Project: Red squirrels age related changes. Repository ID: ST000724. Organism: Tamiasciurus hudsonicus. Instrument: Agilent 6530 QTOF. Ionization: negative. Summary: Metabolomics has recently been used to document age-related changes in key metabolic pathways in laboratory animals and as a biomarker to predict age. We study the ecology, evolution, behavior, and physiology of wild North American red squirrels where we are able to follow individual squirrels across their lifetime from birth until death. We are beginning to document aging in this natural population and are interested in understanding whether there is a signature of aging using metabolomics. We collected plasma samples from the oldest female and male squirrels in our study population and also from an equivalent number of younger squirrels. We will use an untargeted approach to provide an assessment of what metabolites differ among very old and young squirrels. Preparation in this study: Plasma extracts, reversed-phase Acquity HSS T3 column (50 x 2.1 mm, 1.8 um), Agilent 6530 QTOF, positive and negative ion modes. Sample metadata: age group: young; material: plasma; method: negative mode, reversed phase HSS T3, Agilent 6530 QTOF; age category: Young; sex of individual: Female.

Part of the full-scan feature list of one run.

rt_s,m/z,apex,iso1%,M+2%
1332,530.303,4.4e4,28,36
1332,452.279,1.7e4,24,6
1332,608.319,1.5e4,31,-
1333,552.331,2.1e4,31,-
1334,590.347,2.9e4,32,-
1335,321.175,5.4e4,17,8
1335,130.944,3.9e4,14,5
1335,100.934,3.1e4,12,-
1335,363.254,2.8e4,23,6
1335,116.928,1.4e4,-,-
1335,144.923,1.2e4,-,-
1337,530.303,9.0e4,29,35
1337,608.319,2.8e4,31,7
1337,626.278,8.7e3,42,13
1338,540.332,1.2e6,28,6
1338,540.534,8.2e4,-,-
1339,400.213,1.9e4,27,8
1339,526.295,1.1e4,35,-
1339,452.279,1.5e5,23,4
1339,299.203,2.0e4,23,3
1339,480.309,1.6e4,27,-
1340,947.610,1.1e4,50,19
1340,794.536,9.1e3,49,18
1340,478.294,7.1e4,24,-
1341,590.347,1.1e5,30,7
1341,502.294,2.1e4,28,-
1342,580.319,1.2e4,34,37
1343,614.347,5.7e4,35,8
1343,604.319,8.7e3,33,36
1343,305.180,1.1e5,16,6
1344,526.295,3.2e4,33,-
1344,826.527,1.0e4,45,18
1345,556.319,7.4e4,28,36
1345,566.348,1.0e6,31,6
1346,506.326,1.2e4,32,7
1346,478.296,5.2e5,23,4
1346,400.216,1.0e4,25,-
1347,425.327,1.0e4,25,7
1347,546.284,1.0e4,27,-
1348,634.334,2.5e4,36,-
1348,592.361,7.9e3,-,-
1348,271.228,2.6e4,16,-
1349,524.336,9.7e3,31,-
1350,227.201,4.8e4,14,-
1350,616.362,1.6e4,37,8
1350,295.189,1.3e4,17,-
1350,436.284,1.4e4,27,-
1351,554.349,3.7e5,28,7
1351,544.319,4.8e4,28,34
1351,389.247,4.3e4,24,-
1351,399.276,3.7e4,27,-
1351,622.334,2.4e4,30,-
1351,341.270,2.1e4,23,4
1352,466.295,1.8e4,-,-
1353,526.351,2.9e4,29,-
1353,592.363,1.4e5,31,8
1353,582.334,1.9e4,32,38
1353,861.551,1.7e4,54,19
1353,660.350,1.0e4,34,-
1354,277.217,6.8e4,19,3
1354,311.169,2.5e4,-,-
1354,504.310,1.3e4,24,9
1354,885.551,3.3e4,56,-
1354,130.944,3.3e4,-,-
1354,367.244,1.1e4,26,43
1354,381.260,1.1e4,30,38
1356,391.288,4.7e4,27,8
1356,462.300,1.3e4,34,-
1357,568.364,4.6e5,29,6
1357,558.335,5.4e4,29,38
1357,636.351,2.8e4,32,8
1357,480.310,4.4e4,30,-
1357,580.363,9.9e3,34,-
1358,413.308,1.2e4,29,13
1359,552.368,5.1e4,29,10
1359,253.218,3.0e4,19,-
1359,542.339,9.6e3,29,41
1359,301.218,1.0e5,22,3
1360,369.208,3.6e4,24,4
1360,730.393,1.4e4,55,18
1360,625.425,1.2e4,44,14
1360,417.301,1.0e4,23,-
1361,558.334,6.2e4,-,-
1361,824.583,4.2e4,50,-
1361,560.333,2.1e4,-,-
1361,647.509,3.4e4,44,-
1361,633.493,2.5e4,49,19
1361,961.587,1.8e4,64,64
1361,705.367,8.5e3,46,49
1362,568.364,7.8e5,30,6
1362,480.311,4.2e5,25,4
1363,241.217,1.0e4,17,-
1363,508.341,9.1e3,35,-
1363,559.338,1.7e4,-,-
1364,327.234,8.4e4,25,3
1364,636.351,2.4e4,-,-
1364,826.597,2.3e4,52,-
1365,303.234,3.7e5,21,3
1365,371.221,2.9e4,20,4
1365,401.291,1.6e4,26,-
1365,635.514,1.5e4,51,-
1365,629.455,1.0e4,44,-
1365,802.597,2.1e4,51,15
1365,605.455,2.0e4,43,14
1365,339.207,1.7e4,-,-
1365,666.396,8.8e3,63,23
1366,279.234,8.5e5,19,2
1366,347.221,7.2e4,19,3
1366,581.456,4.3e4,41,-
1366,315.210,3.0e4,20,33
1366,611.508,2.7e4,39,18
1366,398.133,2.4e4,31,40
1366,311.169,2.4e4,19,8
1366,625.524,2.4e4,45,14
1366,337.185,1.7e4,-,-
1366,325.238,1.3e4,-,-
1366,895.633,9.9e3,75,70
1366,379.159,3.2e4,32,8
1366,642.397,2.9e4,59,19
1366,686.421,1.7e4,54,18
1366,649.446,1.1e4,-,-
1366,828.611,9.6e3,52,20
1366,506.325,9.4e3,36,-
1366,415.208,9.3e3,24,-
1367,594.378,3.5e4,31,8
1368,452.187,1.1e4,37,13
1368,427.164,8.6e3,25,43
1369,267.232,8.2e3,18,-
1369,377.273,5.5e4,25,11
1370,367.244,1.6e4,27,-
1370,464.315,6.6e4,27,5
1371,391.289,8.0e4,26,8
1371,582.379,5.7e4,28,7
1371,572.349,9.8e3,31,40
1373,466.331,3.2e4,28,-
1373,428.188,1.3e4,-,-
1373,587.508,1.2e4,48,21
1373,554.383,1.1e4,35,6
1373,255.233,3.3e5,17,2
1373,323.221,4.8e4,19,-
1373,305.249,4.2e4,20,-
1373,374.133,3.7e4,28,35
1373,355.159,3.2e4,33,10
1373,601.520,3.2e4,42,13
1373,594.396,2.9e4,57,18
1373,533.456,2.6e4,34,7
1373,638.423,2.4e4,50,16
1373,301.238,1.9e4,23,-
1373,313.191,1.5e4,18,30
1373,383.258,1.2e4,26,-
1373,391.208,1.1e4,24,-
1374,329.249,9.5e4,22,4
1374,397.236,1.3e4,25,-
1374,365.226,1.3e4,-,-
1375,403.164,8.1e3,29,54
1378,130.944,5.7e4,12,-
1378,100.934,3.7e4,-,-
1378,381.259,3.3e4,28,-
1378,690.454,2.3e4,51,19
1378,417.223,1.4e4,21,-
1378,522.286,1.3e4,37,-
1378,597.359,1.2e4,30,-
1378,595.343,1.1e4,-,-
1378,337.152,9.7e3,-,-
1378,281.249,5.8e5,19,2
1378,349.236,6.0e4,21,3
1378,381.174,4.6e4,33,8
1378,400.148,4.1e4,30,37
1378,585.487,3.8e4,39,-
1378,646.428,3.6e4,59,19
1378,317.225,2.8e4,22,32
1378,627.539,2.8e4,44,15
1378,339.207,1.8e4,20,-
1378,327.254,1.6e4,22,-
1378,653.473,1.6e4,42,-
1378,116.928,1.1e4,14,-
1379,659.550,1.4e4,40,43
1379,755.525,9.7e3,55,-
1380,596.392,1.9e4,-,-
1380,454.203,1.1e4,37,14
1380,331.265,2.8e4,24,4
1380,429.180,9.4e3,28,59
1383,269.248,2.7e4,18,-
1385,307.264,4.5e4,23,3
1387,217.952,8.6e3,-,-
1388,357.280,9.3e3,25,-
1392,144.923,1.4e4,-,-
1393,412.192,9.6e3,-,-
1394,694.485,3.5e4,53,17
1394,456.218,1.7e4,42,-
1394,283.265,2.0e5,19,2
1394,383.190,3.2e4,35,10
1394,351.251,2.9e4,20,3
1394,402.164,1.9e4,33,39
1394,650.458,1.7e4,63,-
1394,589.518,1.1e4,49,11
1394,419.239,1.0e4,21,-
1394,329.269,9.6e3,23,-
1394,341.223,8.5e3,24,35
1396,431.195,1.2e4,26,-
